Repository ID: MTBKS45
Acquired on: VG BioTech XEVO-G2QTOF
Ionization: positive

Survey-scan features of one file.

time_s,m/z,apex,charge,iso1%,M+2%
763,146.983,3.1e2,-,-,-
763,273.168,5.4e2,-,-,-
763,233.081,3.8e2,-,-,-
763,217.105,3.1e2,-,-,-
763,369.302,2.9e2,-,-,-
763,280.248,4.4e2,-,-,-
763,190.917,2.8e2,-,-,-
764,238.202,3.3e2,-,-,-
764,338.342,2.9e2,-,-,-
764,290.844,5.8e2,-,-,-
764,229.141,2.8e2,-,-,-
764,368.302,6.7e2,-,-,-
764,271.188,6.6e2,-,-,-
765,215.126,3.0e2,-,-,-
765,415.283,2.8e2,-,-,-
765,368.295,5.7e2,-,-,-
765,245.112,5.0e2,-,-,-
765,701.404,3.8e2,-,-,-
765,764.542,2.7e2,1,23,-
765,190.912,4.8e2,-,-,-
765,174.129,3.3e2,-,-,-
765,233.079,4.4e2,-,-,-
765,375.216,5.4e2,-,-,-
765,124.923,2.9e2,-,-,-
765,101.071,5.3e2,-,-,-
765,171.151,3.0e2,-,-,-
765,280.245,4.9e2,-,-,-
765,422.301,4.3e2,-,-,-
766,429.246,6.2e2,-,-,-
766,249.203,5.4e2,-,-,-
766,245.116,5.2e2,-,-,-
766,290.847,6.7e2,-,-,-
766,274.876,6.3e2,-,-,-
766,223.877,3.3e2,-,-,-
766,249.207,4.7e2,-,-,-
766,251.188,4.6e2,-,-,-
766,408.371,3.2e2,-,-,-
766,391.288,3.1e2,-,-,-
767,125.972,6.5e2,-,-,-
767,103.955,5.4e2,-,-,-
767,233.076,4.8e2,-,-,-
767,343.921,4.3e2,-,-,-
767,244.021,4.0e2,-,-,-
767,100.014,2.9e2,-,-,-
767,182.023,5.2e2,-,-,-
767,147.952,5.0e2,-,-,-
767,304.891,3.6e2,-,-,-
767,249.000,3.2e2,-,-,-
767,146.954,3.1e2,-,-,-
767,490.812,3.0e2,-,-,-
767,186.016,4.4e2,-,-,-
767,195.124,4.6e2,-,-,-
767,158.096,3.2e2,-,-,-
767,332.915,2.9e2,-,-,-
767,334.912,3.5e2,-,-,-
767,132.034,3.2e2,-,-,-
767,168.519,2.9e2,-,-,-
767,354.940,5.0e2,-,-,-
767,151.035,4.6e2,-,-,-
767,116.070,4.0e2,-,-,-
767,158.988,3.9e2,-,-,-
767,221.996,3.5e2,-,-,-
767,265.894,3.4e2,-,-,-
767,132.530,6.8e2,-,-,-
767,202.996,6.0e2,-,-,-
767,354.929,4.6e2,-,-,-
767,288.890,4.5e2,-,-,-
767,125.987,4.4e2,-,-,-
767,180.002,3.1e2,-,-,-
767,115.964,5.3e2,-,-,-
767,273.896,5.0e2,-,-,-
767,313.903,4.9e2,-,-,-
767,102.033,4.9e2,-,-,-
767,274.905,4.5e2,-,-,-
767,345.915,4.1e2,-,-,-
767,288.949,3.8e2,-,-,-
767,303.905,3.7e2,-,-,-
767,315.925,3.4e2,-,-,-
768,159.005,5.4e2,-,-,-
768,109.524,4.9e2,-,-,-
768,172.987,4.4e2,-,-,-
768,113.519,3.7e2,-,-,-
768,167.011,3.6e2,-,-,-
768,260.892,3.3e2,-,-,-
768,330.915,3.3e2,-,-,-
768,200.035,2.8e2,-,-,-
768,273.893,2.8e2,-,-,-
768,153.992,4.5e2,-,-,-
768,271.894,6.8e2,-,-,-
768,297.899,3.8e2,-,-,-
768,278.898,3.5e2,-,-,-
768,138.979,3.2e2,-,-,-
768,301.916,2.9e2,-,-,-
768,108.963,4.0e2,-,-,-
768,421.797,2.8e2,-,-,-
768,148.970,6.4e2,-,-,-
768,343.928,3.9e2,-,-,-
768,313.907,3.6e2,-,-,-
768,155.971,2.9e2,-,-,-
768,153.996,5.2e2,-,-,-
768,260.887,4.8e2,-,-,-
768,142.959,4.2e2,-,-,-
768,125.963,4.0e2,-,-,-
768,241.884,3.2e2,-,-,-
768,149.970,2.9e2,-,-,-
768,275.890,6.7e2,-,-,-
768,258.864,3.7e2,-,-,-
768,203.970,2.8e2,-,-,-
768,301.885,3.3e2,-,-,-
768,117.935,3.0e2,-,-,-
769,301.904,4.5e2,-,-,-
769,341.928,4.2e2,-,-,-
769,99.967,3.8e2,-,-,-
769,140.963,3.5e2,-,-,-
769,272.900,3.4e2,-,-,-
769,196.995,2.8e2,-,-,-
769,142.962,6.3e2,-,-,-
769,153.983,6.0e2,-,-,-
769,149.958,3.4e2,-,-,-
769,132.533,3.2e2,-,-,-
769,172.977,2.8e2,-,-,-
769,142.988,5.6e2,-,-,-
769,145.928,4.3e2,-,-,-
769,241.888,2.9e2,-,-,-
769,138.994,4.8e2,-,-,-
769,127.458,4.5e2,-,-,-
769,145.953,3.8e2,-,-,-
769,187.961,4.6e2,-,-,-
769,165.982,3.2e2,-,-,-
769,299.916,5.3e2,-,-,-
769,156.993,4.5e2,-,-,-
769,203.974,3.0e2,-,-,-
769,160.964,2.9e2,-,-,-
769,200.994,6.6e2,-,-,-
769,271.896,6.4e2,-,-,-
769,301.894,4.1e2,-,-,-
769,130.008,4.0e2,-,-,-
770,241.884,3.8e2,-,-,-
770,259.889,3.0e2,-,-,-
770,146.974,5.7e2,-,-,-
770,138.993,4.7e2,-,-,-
770,275.894,3.4e2,-,-,-
770,341.925,3.0e2,-,-,-
770,145.984,3.8e2,-,-,-
770,170.468,3.7e2,-,-,-
770,200.972,3.1e2,-,-,-
770,149.959,4.5e2,-,-,-
770,263.864,3.4e2,-,-,-
770,185.988,3.0e2,-,-,-
770,204.968,3.7e2,-,-,-
770,301.887,3.1e2,-,-,-
770,287.898,2.9e2,-,-,-
770,170.470,5.5e2,-,-,-
770,206.434,3.5e2,-,-,-
770,155.992,3.1e2,-,-,-
770,127.461,2.9e2,-,-,-
770,117.936,2.8e2,-,-,-
770,154.965,6.7e2,-,-,-
770,187.957,3.8e2,-,-,-
770,167.997,2.8e2,-,-,-
770,206.436,3.0e2,-,-,-
771,168.484,3.6e2,-,-,-
771,111.984,5.4e2,-,-,-
771,146.970,3.8e2,-,-,-
771,148.473,4.9e2,-,-,-
771,152.995,2.9e2,-,-,-
771,299.918,5.4e2,-,-,-
771,301.897,4.9e2,-,-,-
771,131.968,3.0e2,-,-,-
771,128.970,3.8e2,-,-,-
771,271.892,4.5e2,-,-,-
771,114.969,3.3e2,-,-,-
771,184.961,4.4e2,-,-,-
771,139.967,4.2e2,-,-,-
771,176.969,3.4e2,-,-,-
771,155.995,3.1e2,-,-,-
771,258.866,3.1e2,-,-,-
771,176.973,4.3e2,-,-,-
772,142.960,6.1e2,-,-,-
772,139.987,6.1e2,-,-,-
772,246.864,2.9e2,-,-,-
772,165.981,3.4e2,-,-,-
772,301.892,3.1e2,-,-,-
772,259.886,2.9e2,-,-,-
772,276.898,2.9e2,-,-,-
772,304.891,5.0e2,-,-,-
772,187.959,4.6e2,-,-,-
772,137.965,4.3e2,-,-,-
772,155.991,3.5e2,-,-,-
772,294.862,4.1e2,-,-,-
772,144.985,3.2e2,-,-,-
772,145.954,2.8e2,-,-,-
773,153.959,3.3e2,-,-,-
773,142.965,4.8e2,-,-,-
773,275.896,3.8e2,-,-,-
773,133.927,3.7e2,-,-,-
773,111.524,3.1e2,-,-,-
773,131.930,6.2e2,-,-,-
773,200.998,4.3e2,-,-,-
773,127.966,2.8e2,-,-,-
